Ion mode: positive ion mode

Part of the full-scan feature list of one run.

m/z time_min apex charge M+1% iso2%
654.597 16.39 1.5e2 - - -
448.391 16.39 1.5e2 - - -
651.649 16.39 1.4e2 - - -
419.352 16.39 1.2e2 - - -
540.442 16.39 1.2e2 - - -
702.686 16.39 9.9e1 1 63 -
645.615 16.39 9.7e1 - - -
514.535 16.39 8.9e1 - - -
553.445 16.39 8.9e1 - - -
703.551 16.39 8.8e1 - - -
816.642 16.39 4.2e1 - - -
455.398 16.40 1.8e2 - - -
666.678 16.40 1.2e2 - - -
881.619 16.40 1.1e2 - - -
610.516 16.40 9.9e1 - - -
569.478 16.40 9.7e1 - - -
714.680 16.40 8.5e1 - - -
405.327 16.40 6.8e1 - - -
497.391 16.40 6.6e1 - - -
615.528 16.41 1.9e2 - - -
437.386 16.41 1.8e2 - - -
425.385 16.41 1.6e2 - - -
688.659 16.41 1.6e2 - - -
668.611 16.41 1.6e2 - - -
601.544 16.41 1.5e2 - - -
597.611 16.41 1.2e2 - - -
659.626 16.41 9.9e1 - - -
802.639 16.41 8.4e1 - - -
415.307 16.41 8.1e1 - - -
706.720 16.41 8.0e1 - - -
354.302 16.41 7.5e1 - - -
644.472 16.41 7.0e1 - - -
694.719 16.41 6.6e1 - - -
378.313 16.41 6.3e1 - - -
345.247 16.41 4.2e1 - - -
465.416 16.41 1.8e2 - - -
557.468 16.41 1.8e2 - - -
609.609 16.41 1.8e2 - - -
633.616 16.41 1.6e2 - - -
583.598 16.41 1.6e2 - - -
543.464 16.41 1.6e2 - - -
627.548 16.41 1.5e2 - - -
500.421 16.41 1.1e2 - - -
395.344 16.41 6.9e1 - - -
846.660 16.41 6.4e1 - - -
688.533 16.41 5.4e1 - - -
803.630 16.41 5.4e1 - - -
853.570 16.41 5.0e1 - - -
375.281 16.41 5.0e1 - - -
186.987 16.41 4.6e1 - - -
631.595 16.42 1.6e2 - - -
448.386 16.42 1.4e2 - - -
837.595 16.42 1.3e2 - - -
698.639 16.42 1.3e2 - - -
704.697 16.42 1.0e2 - - -
429.322 16.42 8.6e1 - - -
716.706 16.42 7.4e1 - - -
103.961 16.42 7.3e1 - - -
500.526 16.42 6.8e1 - - -
793.570 16.43 1.5e2 - - -
398.378 16.43 5.3e1 - - -
623.626 16.44 1.6e2 - - -
367.311 16.44 1.2e2 - - -
542.567 16.44 1.0e2 - - -
403.309 16.44 9.2e1 - - -
368.316 16.44 8.0e1 - - -
713.517 16.44 7.1e1 - - -
402.301 16.44 6.2e1 - - -
598.526 16.45 1.6e2 - - -
686.650 16.45 1.4e2 - - -
498.398 16.45 1.3e2 - - -
746.570 16.45 1.1e2 - - -
696.630 16.45 1.0e2 - - -
666.688 16.45 1.0e2 - - -
695.574 16.45 7.9e1 - - -
716.560 16.45 7.5e1 - - -
369.326 16.45 7.5e1 - - -
765.524 16.45 6.4e1 - - -
458.366 16.45 6.3e1 - - -
468.448 16.46 1.9e2 - - -
584.512 16.46 1.9e2 - - -
423.365 16.46 1.6e2 - - -
531.471 16.46 1.5e2 - - -
443.343 16.46 1.0e2 - - -
102.090 16.46 7.9e1 - - -
653.549 16.46 7.6e1 - - -
514.538 16.46 7.4e1 - - -
612.650 16.46 6.9e1 - - -
679.694 16.46 6.8e1 - - -
876.678 16.46 6.0e1 - - -
470.374 16.46 4.7e1 - - -
589.545 16.46 1.9e2 - - -
379.309 16.46 1.9e2 - - -
649.642 16.46 1.5e2 - - -
513.420 16.46 1.3e2 - - -
569.466 16.46 1.2e2 - - -
422.379 16.46 1.1e2 - - -
433.355 16.46 1.1e2 - - -
758.596 16.46 9.8e1 - - -
639.660 16.46 8.6e1 - - -
409.359 16.46 8.2e1 - - -
714.691 16.46 7.1e1 - - -
485.495 16.46 6.3e1 - - -
399.369 16.46 5.2e1 - - -
481.444 16.47 1.9e2 - - -
749.542 16.47 1.5e2 1 55 51
427.406 16.47 8.2e1 - - -
528.551 16.47 7.5e1 - - -
349.293 16.47 6.7e1 - - -
384.358 16.47 4.7e1 - - -
475.401 16.48 1.6e2 - - -
555.470 16.48 1.3e2 - - -
377.301 16.48 1.2e2 - - -
426.399 16.48 9.9e1 - - -
611.630 16.48 9.7e1 - - -
407.341 16.48 7.7e1 - - -
284.303 16.48 6.6e1 - - -
721.504 16.48 6.1e1 - - -
383.336 16.48 5.8e1 - - -
672.633 16.49 1.9e2 - - -
638.655 16.49 1.8e2 - - -
599.525 16.49 1.6e2 - - -
461.384 16.49 1.5e2 - - -
514.446 16.49 1.2e2 - - -
726.645 16.49 1.2e2 - - -
663.665 16.49 1.1e2 - - -
393.321 16.49 1.1e2 - - -
419.343 16.49 9.8e1 - - -
584.619 16.49 7.7e1 - - -
711.609 16.49 7.3e1 - - -
432.359 16.49 6.9e1 - - -
413.386 16.49 6.4e1 - - -
921.706 16.49 5.5e1 - - -
617.582 16.50 1.9e2 - - -
633.602 16.50 1.7e2 - - -
516.457 16.50 1.6e2 - - -
640.581 16.50 1.5e2 - - -
692.691 16.50 1.1e2 - - -
446.371 16.50 1.0e2 - - -
677.670 16.50 9.1e1 - - -
673.648 16.50 7.9e1 - - -
338.345 16.50 5.2e1 - - -
455.406 16.51 1.8e2 - - -
705.524 16.51 1.6e2 1 53 -
631.589 16.51 1.5e2 - - -
541.558 16.51 1.1e2 - - -
675.660 16.51 8.9e1 - - -
667.689 16.51 5.6e1 - - -
684.603 16.51 1.9e2 - - -
451.400 16.51 1.8e2 - - -
483.386 16.51 9.0e1 - - -
718.709 16.51 7.1e1 - - -
691.691 16.51 6.7e1 - - -
365.293 16.51 6.7e1 - - -
282.281 16.51 5.4e1 - - -
926.266 16.51 4.9e1 - - -
404.320 16.51 4.5e1 - - -
609.615 16.52 1.9e2 - - -
661.495 16.52 1.3e2 1 47 -
352.308 16.52 7.2e1 - - -
405.323 16.52 7.0e1 - - -
444.359 16.52 6.8e1 - - -
363.293 16.52 6.6e1 - - -
731.575 16.52 5.3e1 - - -
545.476 16.53 1.9e2 - - -
658.517 16.53 1.6e2 - - -
627.545 16.53 1.6e2 - - -
637.645 16.53 1.3e2 - - -
422.373 16.53 1.0e2 - - -
728.694 16.53 6.6e1 - - -
470.364 16.53 5.7e1 - - -
934.715 16.53 5.6e1 - - -
924.276 16.53 5.4e1 - - -
291.258 16.53 5.3e1 - - -
705.695 16.53 5.1e1 - - -
401.294 16.54 1.6e2 - - -
485.396 16.54 1.5e2 - - -
702.544 16.54 1.4e2 1 66 -
740.651 16.54 8.5e1 - - -
102.094 16.54 7.1e1 - - -
398.378 16.54 6.1e1 - - -
754.657 16.54 5.8e1 - - -
816.633 16.54 4.8e1 - - -
922.725 16.54 4.7e1 - - -
701.693 16.54 4.3e1 - - -
503.429 16.55 2.0e2 - - -
102.088 16.55 1.1e2 - - -
394.346 16.55 1.1e2 - - -
457.354 16.55 9.0e1 - - -
616.463 16.55 8.7e1 - - -
529.434 16.56 1.9e2 - - -
617.469 16.56 1.5e2 - - -
473.380 16.56 1.5e2 - - -
688.664 16.56 1.5e2 - - -
483.464 16.56 1.3e2 - - -
661.637 16.56 1.3e2 - - -
682.629 16.56 1.3e2 - - -
582.490 16.56 1.3e2 - - -
697.595 16.56 9.9e1 - - -
553.441 16.56 7.2e1 - - -
405.319 16.56 6.5e1 - - -
652.671 16.57 1.5e2 - - -
666.686 16.57 1.1e2 - - -
706.696 16.57 1.0e2 - - -
513.518 16.57 9.9e1 - - -
745.590 16.57 9.0e1 - - -
693.710 16.57 4.6e1 - - -
621.598 16.57 2.1e2 - - -
543.463 16.57 1.8e2 - - -
640.571 16.57 1.5e2 - - -
637.629 16.57 1.4e2 - - -
668.618 16.57 1.3e2 - - -
408.363 16.57 1.1e2 - - -
541.445 16.57 1.0e2 - - -
354.296 16.57 8.1e1 - - -
666.575 16.57 8.1e1 - - -
707.511 16.57 6.1e1 - - -
816.652 16.57 4.9e1 - - -
516.450 16.58 1.6e2 - - -
596.501 16.58 1.2e2 - - -
696.642 16.58 1.2e2 - - -
625.646 16.58 9.7e1 - - -
366.319 16.58 9.4e1 - - -
345.251 16.58 9.2e1 - - -
665.671 16.58 8.9e1 - - -
355.302 16.58 8.3e1 - - -
369.325 16.58 7.5e1 - - -
458.369 16.58 6.7e1 - - -
431.343 16.58 6.5e1 - - -
456.367 16.58 6.3e1 - - -
654.212 16.58 4.7e1 - - -
557.475 16.59 1.6e2 - - -
582.502 16.59 1.6e2 - - -
569.590 16.59 1.6e2 - - -
585.500 16.59 1.5e2 - - -
647.629 16.59 1.4e2 - - -
624.206 16.59 1.3e2 - - -
556.582 16.59 1.1e2 - - -
540.439 16.59 1.1e2 - - -
692.685 16.59 1.1e2 - - -
415.307 16.59 9.5e1 - - -
705.539 16.59 8.2e1 - - -
626.199 16.59 7.0e1 - - -
747.567 16.59 6.5e1 - - -
615.179 16.59 5.3e1 - - -
526.438 16.60 2.0e2 - - -
654.591 16.60 1.3e2 - - -
669.585 16.60 1.1e2 - - -
457.362 16.60 1.0e2 - - -
446.358 16.60 9.9e1 - - -
702.691 16.60 9.6e1 - - -
427.400 16.60 8.3e1 - - -
499.503 16.60 8.0e1 - - -
680.705 16.60 7.7e1 - - -
598.629 16.60 6.5e1 - - -
313.242 16.60 5.1e1 - - -
571.484 16.61 2.0e2 - - -
639.653 16.61 9.7e1 - - -
542.570 16.61 8.0e1 - - -
409.355 16.61 7.5e1 - - -
723.628 16.61 6.4e1 - - -
759.605 16.61 4.8e1 - - -
516.456 16.62 1.8e2 - - -
639.529 16.62 8.7e1 - - -
338.348 16.62 5.5e1 - - -
414.403 16.62 5.0e1 - - -
470.371 16.62 4.9e1 - - -
282.282 16.62 4.2e1 - - -
542.456 16.62 2.0e2 - - -
448.390 16.62 1.5e2 - - -
712.626 16.62 1.4e2 - - -
685.591 16.62 1.3e2 - - -
486.403 16.62 1.2e2 - - -
443.339 16.62 1.1e2 - - -
611.635 16.62 9.9e1 - - -
683.591 16.62 9.3e1 - - -
442.357 16.62 6.5e1 - - -
528.554 16.62 6.3e1 - - -
701.682 16.62 5.4e1 - - -
217.112 16.62 5.0e1 - - -
598.530 16.63 2.0e2 - - -
441.360 16.63 1.9e2 - - -
463.401 16.63 1.8e2 - - -
511.506 16.63 1.6e2 - - -
649.646 16.63 1.3e2 - - -
686.655 16.63 1.3e2 - - -
354.302 16.63 7.7e1 - - -
921.725 16.63 5.8e1 - - -
715.672 16.63 5.3e1 - - -
481.444 16.64 1.9e2 - - -
603.562 16.64 1.7e2 - - -
652.664 16.64 1.5e2 - - -
473.384 16.64 1.4e2 - - -
514.436 16.64 1.4e2 - - -
716.702 16.64 8.1e1 - - -
758.603 16.64 7.3e1 - - -
511.397 16.64 7.0e1 - - -
644.490 16.64 6.3e1 - - -
497.383 16.64 6.2e1 - - -
418.338 16.64 5.5e1 - - -
700.558 16.65 1.2e2 - - -
421.359 16.65 1.1e2 - - -
397.347 16.65 9.9e1 - - -
429.243 16.65 9.8e1 - - -
408.355 16.65 9.5e1 - - -
457.354 16.65 8.1e1 - - -
663.472 16.65 7.8e1 - - -
389.289 16.65 7.8e1 - - -
417.323 16.65 7.2e1 - - -
638.649 16.66 1.8e2 - - -
617.461 16.66 9.3e1 - - -
403.312 16.66 9.3e1 - - -
377.294 16.66 8.9e1 - - -
533.378 16.66 7.7e1 - - -
355.307 16.66 7.4e1 - - -
365.297 16.66 5.8e1 - - -
404.325 16.66 4.8e1 - - -
422.368 16.67 1.5e2 - - -
469.442 16.67 1.3e2 - - -
261.155 16.67 1.3e2 - - -
415.301 16.67 1.2e2 - - -
661.640 16.67 1.1e2 - - -
711.608 16.67 9.8e1 - - -
398.371 16.67 7.2e1 - - -
363.288 16.67 5.9e1 - - -
383.338 16.67 5.8e1 - - -
617.579 16.68 1.8e2 - - -
641.552 16.68 1.2e2 - - -
663.655 16.68 1.1e2 - - -
692.698 16.68 1.1e2 - - -
335.287 16.68 1.0e2 - - -
783.576 16.68 1.0e2 - - -
567.461 16.68 9.6e1 - - -
680.691 16.68 8.1e1 - - -
706.716 16.68 7.2e1 - - -
486.501 16.68 6.2e1 - - -
785.615 16.68 6.0e1 - - -
732.725 16.68 5.6e1 - - -
718.557 16.68 5.1e1 - - -
631.590 16.68 1.7e2 - - -
483.460 16.68 1.5e2 - - -
394.329 16.68 1.3e2 - - -
645.612 16.68 1.2e2 - - -
405.326 16.68 1.0e2 - - -
700.680 16.68 8.6e1 - - -
368.312 16.68 7.9e1 - - -
432.367 16.68 6.5e1 - - -
485.492 16.68 6.4e1 - - -
784.593 16.68 6.4e1 - - -
920.719 16.68 5.4e1 - - -
635.631 16.69 1.8e2 - - -
587.514 16.69 1.7e2 - - -
474.401 16.69 1.3e2 - - -
541.551 16.69 1.2e2 - - -
471.379 16.69 1.1e2 - - -
443.347 16.69 9.8e1 - - -
695.570 16.69 7.5e1 - - -
431.338 16.69 7.0e1 - - -
704.537 16.69 5.8e1 - - -
484.496 16.70 1.4e2 - - -
627.551 16.70 1.3e2 - - -
570.590 16.70 9.1e1 - - -
395.344 16.70 8.3e1 - - -
623.630 16.71 1.5e2 - - -
484.488 16.71 1.4e2 - - -
678.683 16.71 1.4e2 - - -
597.506 16.71 1.3e2 - - -
483.474 16.71 1.3e2 - - -
699.610 16.71 1.1e2 - - -
704.691 16.71 1.0e2 - - -
434.371 16.71 9.4e1 - - -
489.339 16.71 8.8e1 - - -
353.293 16.71 4.9e1 - - -
559.492 16.72 1.9e2 - - -
511.502 16.72 1.8e2 - - -
377.303 16.72 9.1e1 - - -
703.539 16.72 8.1e1 - - -
389.296 16.72 7.9e1 - - -
653.679 16.72 7.3e1 - - -
667.695 16.72 6.1e1 - - -
430.348 16.72 5.6e1 - - -
760.590 16.72 5.5e1 - - -
313.245 16.72 4.4e1 - - -
517.446 16.73 1.8e2 - - -
641.561 16.73 1.3e2 - - -
682.619 16.73 1.2e2 - - -
583.500 16.73 1.2e2 - - -
726.649 16.73 1.2e2 - - -
513.526 16.73 9.8e1 - - -
398.374 16.73 7.6e1 - - -
355.303 16.73 7.1e1 - - -
497.392 16.73 6.8e1 - - -
791.619 16.73 5.1e1 - - -
420.364 16.73 8.5e1 - - -
691.688 16.73 7.2e1 - - -
442.369 16.73 7.1e1 - - -
718.719 16.73 7.1e1 - - -
611.628 16.74 1.0e2 - - -
368.325 16.74 7.3e1 - - -
934.682 16.74 6.6e1 - - -
